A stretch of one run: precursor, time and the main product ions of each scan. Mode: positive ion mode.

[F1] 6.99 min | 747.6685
86.0977=3, 124.9997=6, 184.0726=100, 185.0754=43, 483.3645=2, 606.5446=10, 745.2214=10

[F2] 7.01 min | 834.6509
184.0722=13, 494.3020=1, 649.5075=1, 649.5339=1, 651.5292=2, 746.6238=1, 747.6100=7, 774.5262=1, 775.5263=3, 776.6328=6, 834.6526=100

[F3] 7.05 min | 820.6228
184.0737=17, 679.5673=6, 762.6017=100, 820.6310=60

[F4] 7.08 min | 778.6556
184.0736=23, 364.2614=5, 385.2737=36, 386.2779=63, 387.2810=47, 389.3056=100, 390.2780=49, 392.2924=24, 393.2964=34, 394.2987=19, 415.3211=13, 512.3092=9, 637.5515=69, 760.5532=11

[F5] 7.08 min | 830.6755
184.0727=11, 534.5237=3, 772.6199=100, 830.6708=28

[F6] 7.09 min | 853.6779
184.0763=4, 301.1411=4, 302.1447=2, 574.5151=43, 575.5188=100, 629.5489=15, 654.5496=3, 655.5538=2, 752.5518=2, 795.5984=4, 796.6218=13, 853.6711=71

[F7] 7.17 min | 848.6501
184.0731=16, 185.0754=2, 789.6187=8, 790.6227=75, 848.6580=100

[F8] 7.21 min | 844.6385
184.0735=11, 659.5952=11, 661.5605=2, 661.5858=3, 682.6248=3, 785.5583=10, 786.6074=79, 844.6422=100

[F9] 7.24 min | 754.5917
339.2896=6, 361.2752=40, 362.2780=67, 363.2815=44, 365.3044=8, 390.2755=4, 392.2936=31, 393.2971=48, 394.3000=28, 485.2851=6, 486.2900=6, 612.5436=6, 613.5516=100, 736.5537=8

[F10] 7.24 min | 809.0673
184.0739=29, 624.5142=14, 625.5642=13, 626.5051=14, 626.5823=10, 667.5930=15, 668.5651=100, 731.4977=9, 749.5427=15, 750.5069=9, 750.5603=21, 774.5643=10, 791.6426=10, 809.0762=25

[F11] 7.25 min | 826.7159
184.0735=79, 185.0760=7, 282.2827=4, 300.2870=4, 627.5333=9, 628.5949=6, 641.5861=12, 646.6139=44, 664.6263=100, 753.5598=5, 766.5016=32, 767.5217=5, 768.5708=4, 768.6079=5

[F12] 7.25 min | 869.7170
184.0733=17, 684.5991=4, 811.6705=100, 869.7197=19

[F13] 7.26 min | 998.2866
267.0003=3, 281.0527=3, 341.0156=4, 355.0690=13, 371.1012=20, 429.0851=18, 445.1213=15, 503.1152=7, 519.1511=3, 579.5423=5, 720.5431=5, 720.5703=3, 963.2479=9, 998.2953=100

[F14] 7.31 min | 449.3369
59.0631=59, 419.3165=12, 419.8141=3, 449.3415=100

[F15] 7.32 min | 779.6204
295.3173=4, 361.2725=9, 362.2762=9, 387.2886=80, 388.2933=100, 392.2918=45, 393.2946=38, 418.3098=6, 419.3090=8, 510.2937=4, 511.3038=6, 637.5579=4, 638.5566=62, 761.5734=5

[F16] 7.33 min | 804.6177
184.0731=6, 361.2722=4, 387.2872=3, 390.2755=2, 413.2631=1, 415.3217=3, 418.3091=2, 444.3226=4, 605.5483=21, 619.5651=2, 663.5721=5, 746.5997=36, 804.6193=100

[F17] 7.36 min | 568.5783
59.0635=11, 264.2680=16, 265.2717=25, 266.2731=12, 283.2837=3, 285.2424=4, 286.2481=6, 340.2910=4, 520.5395=3, 532.5452=6, 548.5468=4, 550.4772=5, 550.5450=100, 551.4851=2

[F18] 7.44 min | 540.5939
253.1070=1, 256.2640=4, 265.2531=1, 268.2987=23, 272.3177=7, 283.2709=1, 284.3534=14, 286.3111=3, 302.3625=3, 522.5199=2, 522.5839=31, 523.4023=3, 523.5092=6, 540.5930=100

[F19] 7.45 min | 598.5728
59.0632=6, 225.2548=2, 298.2836=2, 299.2891=34, 311.2569=3, 327.3215=6, 339.2883=35, 563.5334=100, 580.5538=4, 581.5456=9, 598.5701=80

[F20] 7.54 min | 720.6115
59.0635=6, 184.0724=17, 307.3018=3, 313.2586=4, 329.3258=21, 387.2816=3, 392.2776=7, 392.2984=8, 579.5349=100, 579.5892=9, 605.5345=6, 605.5511=12, 685.5684=30, 703.5302=6

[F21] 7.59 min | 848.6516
184.0740=10, 186.0736=1, 620.5789=1, 643.6005=1, 707.5984=19, 789.5557=1, 789.5937=2, 789.6707=3, 790.5891=1, 790.6640=29, 830.6539=1, 830.6971=2, 845.9073=1, 848.6454=100

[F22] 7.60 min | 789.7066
124.9997=3, 184.0730=100, 185.0763=39, 186.0775=15, 771.6647=10, 787.1516=4

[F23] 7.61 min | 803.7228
125.0009=1, 184.0731=25, 385.2733=2, 420.3278=1, 623.6146=3, 640.6313=1, 641.6235=6, 663.5599=1, 760.5300=1, 785.7087=2, 787.6725=1, 793.6769=3, 801.1501=1, 803.7192=100

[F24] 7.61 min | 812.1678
184.0730=78, 627.5316=62, 628.5873=18, 751.5868=22, 752.5933=18, 753.5851=26, 776.5810=16, 777.5962=19, 787.6708=68, 788.6718=76, 789.6708=15, 809.6456=100, 810.6493=88, 812.1641=35

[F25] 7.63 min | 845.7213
184.0731=16, 787.6675=100, 845.7183=19

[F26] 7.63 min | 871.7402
184.0728=15, 813.6836=100, 814.6795=3, 871.7394=15

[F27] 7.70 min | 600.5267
299.2526=4, 300.2589=8, 301.2654=4, 309.2750=5, 339.2866=4, 340.2890=7, 341.2955=7, 355.2829=7, 383.3132=100, 411.3513=12, 415.2579=4, 439.3770=56, 565.5055=34, 583.5115=10

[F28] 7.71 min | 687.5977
59.0624=12, 149.0221=6, 279.1574=5, 313.2646=17, 314.2649=12, 339.2883=35, 340.2925=31, 387.2874=22, 388.2920=30, 391.2815=9, 392.2867=10, 414.3050=3, 652.5374=55, 670.5430=100

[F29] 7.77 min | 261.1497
89.1153=6, 98.9759=100, 99.9780=28, 139.9989=15, 141.0015=44, 158.9931=57, 159.0256=16, 159.0358=12, 201.0541=14, 201.0616=23, 208.1690=5

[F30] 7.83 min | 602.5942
313.2739=64, 314.2766=3, 328.3233=3, 329.3277=67, 567.5568=100, 585.5674=9, 602.5939=28

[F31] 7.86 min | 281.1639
121.0279=3, 122.0311=5, 123.0352=4, 149.0239=58, 150.0270=80, 151.0286=100, 205.0841=4, 206.0900=7, 207.0929=16, 281.1658=25

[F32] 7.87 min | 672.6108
265.2554=3, 339.2903=12, 413.3247=3, 563.5336=4, 591.4996=4, 637.5765=100, 672.6066=30

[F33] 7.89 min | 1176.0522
591.4911=85, 592.5004=11, 592.5153=7, 593.4929=2, 606.5494=9, 607.4727=8, 607.5461=100, 1176.0496=88

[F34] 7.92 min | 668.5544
59.0623=3, 74.0972=9, 266.2840=7, 313.2719=4, 385.2739=100, 553.5141=25, 633.5461=5, 651.5239=9, 666.3911=3

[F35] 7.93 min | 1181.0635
313.2742=41, 339.2891=30, 551.5038=61, 569.5094=5, 577.5203=71, 586.5392=23, 595.5317=12, 612.5553=100, 1181.0703=17

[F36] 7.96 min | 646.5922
283.2612=7, 312.2397=7, 313.2564=14, 362.2711=6, 363.2787=7, 386.2729=5, 387.2954=40, 388.2920=49, 389.2982=56, 537.5131=9, 537.5338=6, 611.5479=55, 628.6016=23, 629.5484=100

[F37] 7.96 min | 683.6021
88.1131=100, 89.0724=30, 89.1146=18, 339.2945=16, 577.5176=30, 610.4022=16, 617.5089=78, 623.5140=17, 647.6137=22, 648.5529=19, 665.6259=38, 666.4590=30, 666.4888=20, 666.5870=27

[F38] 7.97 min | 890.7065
149.0224=6, 184.0735=3, 205.0846=8, 279.1586=35, 313.2736=18, 339.2906=19, 577.5193=64, 595.5349=12, 612.5570=100, 802.6713=3, 803.6674=14, 832.6721=2, 890.7114=40

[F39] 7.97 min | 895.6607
301.1407=20, 617.5117=100, 808.6270=6

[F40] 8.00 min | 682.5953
59.0632=4, 88.1128=14, 265.2527=5, 383.2951=19, 496.2684=6, 497.2689=9, 552.3369=3, 553.3334=13, 608.3909=4, 609.3962=22, 646.6078=8, 647.5441=19, 664.6205=12, 665.4565=100

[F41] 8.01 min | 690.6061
315.2685=5, 316.2686=6, 317.2771=4, 339.2889=14, 340.2907=23, 341.2978=15, 389.3037=11, 390.3098=18, 391.3110=17, 413.2615=12, 549.4832=5, 575.5076=22, 655.5569=48, 673.5681=100

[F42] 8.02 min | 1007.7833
301.1377=2, 413.2638=49, 617.5121=79, 645.5342=2, 697.0679=2, 876.6864=2, 989.7411=2, 989.8110=2, 1004.5792=2, 1007.7821=100

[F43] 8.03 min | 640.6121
266.2559=2, 339.2886=41, 340.2922=69, 341.2954=51, 603.5320=4, 604.5366=4, 605.5388=100, 623.5506=15

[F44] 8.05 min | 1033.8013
413.2658=36, 643.5269=100, 1033.8000=49

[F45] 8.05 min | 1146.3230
281.0525=4, 341.0160=3, 355.0692=11, 371.1006=12, 429.0943=10, 445.1207=8, 503.1105=3, 834.6769=3, 835.1689=14, 835.6743=36, 836.1810=34, 836.6823=8, 1111.2866=10, 1146.3242=100

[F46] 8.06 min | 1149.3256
355.0724=5, 371.0983=7, 429.0874=5, 431.0842=6, 826.6691=13, 834.6812=7, 835.1743=26, 835.6779=11, 837.6851=24, 838.6843=36, 839.1822=6, 839.6930=15, 1114.2927=5, 1149.3284=100

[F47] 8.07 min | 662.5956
203.1796=7, 269.2261=11, 280.3221=6, 287.2377=18, 341.3060=100, 361.2750=19, 627.5374=24, 644.6575=18, 645.5469=40

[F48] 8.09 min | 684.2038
73.0491=1, 147.0654=1, 207.0314=3, 221.0841=5, 266.9995=2, 281.0511=3, 295.1032=1, 341.0170=19, 355.0703=10, 400.9833=2, 429.0880=27, 475.0021=1, 489.0551=1, 684.2031=100

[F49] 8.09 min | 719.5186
184.0750=6, 321.2070=36, 377.2400=2, 577.5057=5, 577.5388=8, 578.5190=100, 603.5541=2, 604.5347=70, 628.6110=4, 659.4972=45, 683.6763=3, 684.3887=3, 702.5056=2

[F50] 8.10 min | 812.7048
184.0735=19, 207.9981=6, 341.3025=7, 614.5982=3, 627.5345=100, 628.5544=5, 631.6171=2, 632.6328=41, 650.6433=55, 671.6194=4, 794.6629=6, 794.6933=10, 794.7291=3, 810.5953=3

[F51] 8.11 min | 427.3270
118.9217=2, 162.9469=15, 184.0689=2, 185.1167=2, 222.0221=6, 264.2653=13, 265.2688=6, 295.2070=3, 376.3986=4, 406.3250=4, 418.3200=31, 418.8216=10, 418.8519=2, 427.3297=100

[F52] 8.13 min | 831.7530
184.0729=22, 650.6453=1, 651.6455=5, 668.6521=2, 669.6589=11, 813.7382=1, 831.7515=100

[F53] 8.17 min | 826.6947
184.0734=24, 553.5125=2, 627.5363=3, 654.6140=11, 655.6345=2, 685.6108=6, 778.6102=25, 779.6107=6, 809.6114=2, 815.7015=100, 816.6989=40

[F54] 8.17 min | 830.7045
184.0730=12, 185.0774=1, 282.2811=1, 300.2899=1, 632.6284=1, 650.6452=12, 668.6541=34, 689.5868=1, 787.5604=4, 812.6812=1, 821.7084=2, 822.7136=3, 823.7352=1, 830.7089=100

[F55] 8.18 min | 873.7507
184.0728=13, 815.7012=100

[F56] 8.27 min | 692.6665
59.0629=7, 301.1420=17, 302.1432=11, 314.2780=5, 413.2654=33, 414.2699=54, 418.3387=5, 419.3466=4, 577.5195=100, 616.6015=3, 657.5721=20, 675.4918=5, 675.5817=20, 692.6606=95

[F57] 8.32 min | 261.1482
98.9757=100, 99.9731=11, 107.0851=11, 139.9979=39, 141.0024=18, 158.9918=38, 159.0330=31, 160.0075=41, 160.0393=24, 201.0254=19, 201.0575=15, 201.0725=12, 226.1776=12, 244.1954=13

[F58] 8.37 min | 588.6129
313.2721=32, 328.3350=2, 329.3260=38, 425.3264=6, 553.3740=3, 553.5034=6, 553.5755=100, 571.5899=57

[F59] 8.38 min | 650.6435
264.2690=21, 265.2726=21, 266.2759=8, 282.2796=3, 283.2837=3, 602.6151=3, 614.6171=12, 615.5649=2, 630.6191=2, 632.6255=100, 633.5702=7, 650.6344=30

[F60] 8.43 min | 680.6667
59.0629=16, 264.2687=2, 321.2115=1, 322.2166=1, 381.3026=1, 439.1994=2, 495.2674=6, 551.3242=9, 604.6039=5, 607.3907=10, 620.4977=1, 622.6107=1, 663.4520=36, 680.6646=100

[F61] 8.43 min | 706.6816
59.0630=23, 264.2684=2, 605.6021=1, 612.6102=1, 630.6155=10, 648.6313=3, 704.4225=1, 706.6802=100

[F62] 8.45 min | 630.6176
252.2675=6, 264.2677=47, 282.2786=10, 600.6031=5, 612.6052=18, 628.6083=1, 630.6127=100

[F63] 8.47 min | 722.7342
59.0626=8, 74.0971=2, 265.2744=3, 430.3358=2, 579.3638=5, 607.5597=7, 631.6166=17, 646.6808=3, 649.6314=5, 662.5168=5, 663.4706=3, 705.5038=25, 705.6730=3, 722.7325=100

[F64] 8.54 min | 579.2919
301.1416=100, 579.2917=18

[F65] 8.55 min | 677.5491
266.2843=4, 268.2994=6, 579.5308=27, 614.6167=13, 614.6424=3, 617.1777=6, 619.6027=6, 632.6365=62, 642.5818=7, 659.6371=16, 660.5449=4, 660.5959=10, 675.4567=8, 677.5480=100

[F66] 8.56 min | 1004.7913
339.2905=2, 551.5039=22, 577.5195=90, 969.7521=11, 987.7593=9, 1004.7772=100

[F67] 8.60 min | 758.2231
147.0642=2, 184.0739=1, 207.0320=2, 221.0844=3, 281.0508=16, 295.1040=1, 326.9653=2, 341.0176=6, 355.0687=5, 415.0386=5, 429.0872=8, 503.1057=12, 673.6260=1, 758.2232=100

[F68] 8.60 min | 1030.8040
339.2888=15, 577.5187=100, 603.5317=11, 623.5009=3, 651.5347=5, 995.7703=7, 1013.7805=12, 1030.7970=63

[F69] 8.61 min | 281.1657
121.0272=3, 122.0308=4, 123.0326=3, 149.0227=56, 150.0264=78, 151.0279=100, 205.0854=3, 206.0885=8, 207.0922=17, 281.1650=24

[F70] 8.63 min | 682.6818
59.0629=6, 497.2779=4, 552.3306=3, 553.3316=5, 567.5499=4, 606.6262=2, 608.3753=2, 609.3931=9, 619.6132=10, 633.5989=2, 647.5891=2, 665.4628=42, 665.6217=4, 682.6807=100

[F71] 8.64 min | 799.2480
149.0226=24, 167.0303=11, 184.0701=12, 279.1635=9, 391.2833=86, 392.2849=54, 600.5110=7, 659.6183=7, 739.4808=15, 739.5630=12, 740.4762=14, 781.4565=8, 781.6885=11, 799.2521=100

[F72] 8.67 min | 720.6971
59.0630=3, 88.1143=2, 184.0746=3, 340.2988=2, 579.5334=27, 605.5456=36, 619.6022=2, 619.6247=2, 685.6119=5, 703.4702=2, 703.5190=4, 703.6058=3, 703.6331=2, 720.6944=100

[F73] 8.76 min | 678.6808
59.0628=7, 264.2706=3, 418.3365=10, 419.3414=13, 420.3564=3, 563.5311=9, 580.5385=19, 642.6559=3, 643.5928=22, 660.5970=3, 660.6662=16, 661.4483=7, 661.6010=69, 678.6770=100

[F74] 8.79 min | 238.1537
84.0791=33, 88.1133=8, 98.9821=10, 101.0556=10, 112.0473=7, 129.0584=12, 137.0920=7, 154.0634=11, 154.0975=12, 182.0791=7, 196.1142=11, 196.1461=41, 221.1592=15, 238.1547=100

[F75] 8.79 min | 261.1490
54.9899=14, 98.9759=100, 99.9781=61, 140.0006=62, 142.0346=15, 158.9899=12, 159.0255=32, 160.0171=8, 160.0370=28, 160.0467=8, 200.0601=9, 201.0596=27, 226.1819=14, 242.9630=69

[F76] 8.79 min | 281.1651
121.0271=3, 122.0322=3, 123.0343=3, 149.0233=49, 150.0270=75, 151.0280=100, 205.0881=4, 206.0896=8, 207.0913=19, 281.1649=26

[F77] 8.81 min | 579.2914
301.1407=100, 579.2919=17

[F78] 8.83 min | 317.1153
55.0549=2, 59.0616=4, 81.0726=3, 88.1150=4, 89.1186=6, 102.1267=8, 128.9558=2, 152.0819=2, 256.2605=4, 256.9605=47, 282.2430=5, 282.2629=3, 300.1919=1, 317.1187=100

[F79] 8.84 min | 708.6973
59.0633=23, 264.2703=2, 409.3354=1, 614.6208=1, 632.6312=10, 650.6454=2, 706.4410=1, 708.6964=100

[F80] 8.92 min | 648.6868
252.2686=5, 264.2704=37, 268.3214=4, 279.3234=4, 280.2627=48, 280.3213=43, 282.2798=27, 298.2736=6, 298.3333=9, 368.3926=7, 442.2910=6, 592.3756=5, 630.6183=100, 630.7107=6

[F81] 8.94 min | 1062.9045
413.2690=9, 672.6263=100

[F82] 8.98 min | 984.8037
310.3048=1, 408.2850=1, 577.5150=28, 605.5437=19, 984.7964=100

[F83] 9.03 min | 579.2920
301.1411=100, 579.2916=15

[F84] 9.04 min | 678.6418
313.2743=10, 339.2919=14, 345.3170=11, 391.3253=7, 419.3506=41, 421.3715=18, 563.5272=8, 580.5410=17, 643.6077=100, 660.6600=12, 660.6863=8, 661.4676=9, 661.6192=88, 661.6614=12

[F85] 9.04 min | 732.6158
120.9970=4, 184.0727=17, 193.0148=4, 373.2800=5, 385.3516=2, 445.3057=2, 463.3030=4, 591.4936=4, 674.6193=2, 674.6469=3, 714.7071=3, 715.4934=3, 715.5924=32, 732.6049=100

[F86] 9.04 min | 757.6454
59.0644=3, 184.0739=2, 367.2373=3, 367.2545=2, 599.4974=1, 603.5579=2, 612.8760=2, 613.8879=3, 675.6440=5, 698.4753=2, 699.6376=1, 722.5955=1, 722.6226=2, 757.6434=100

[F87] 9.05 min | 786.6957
88.1125=8, 184.0723=88, 207.9960=5, 601.5141=15, 786.7019=100

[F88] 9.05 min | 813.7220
59.0638=6, 184.0728=100, 207.9979=16, 521.4498=5, 522.4535=6, 550.4860=5, 606.5568=7, 627.5337=12, 628.5367=95, 629.5533=18, 633.6325=6, 711.3818=9, 711.4023=7, 795.6885=30

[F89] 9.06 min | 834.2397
221.0823=2, 281.0545=4, 355.0726=8, 356.0738=5, 357.0714=6, 429.0926=2, 561.4510=5, 589.4857=4, 649.5128=3, 747.4733=2, 747.5002=7, 747.6039=2, 817.6962=11, 834.2401=100

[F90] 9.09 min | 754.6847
88.1123=2, 117.0359=3, 381.3184=16, 407.3338=12, 455.3562=19, 481.3716=19, 577.5191=12, 613.5494=2, 719.5972=100, 737.6258=3, 737.6504=5

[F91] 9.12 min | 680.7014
59.0634=6, 382.3317=3, 495.2655=17, 551.3285=25, 565.5090=2, 565.5395=3, 607.3917=25, 663.4528=100, 663.6119=3, 663.6523=4, 680.6962=51

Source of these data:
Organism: Mus musculus
Study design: Macrophages from wild type and RAGE knockout mice were left untreated or exposed to BSA control, palmitate plus oleate, or conditioned media from adipocytes treated with BSA or palmitate plus oleate. The study examines how fatty acids and genotype affect macrophage lipid levels, with 4 replicates per group.
Treatment: palmitate + oleate
Method: QTOF positive mode
Material: macrophages
Genotype: wild type
Data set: Metabolomics Workbench ST000684 - GNPS - Effect of fatty acids on macrophage (wild type versus knockout) lipid levels
MassIVE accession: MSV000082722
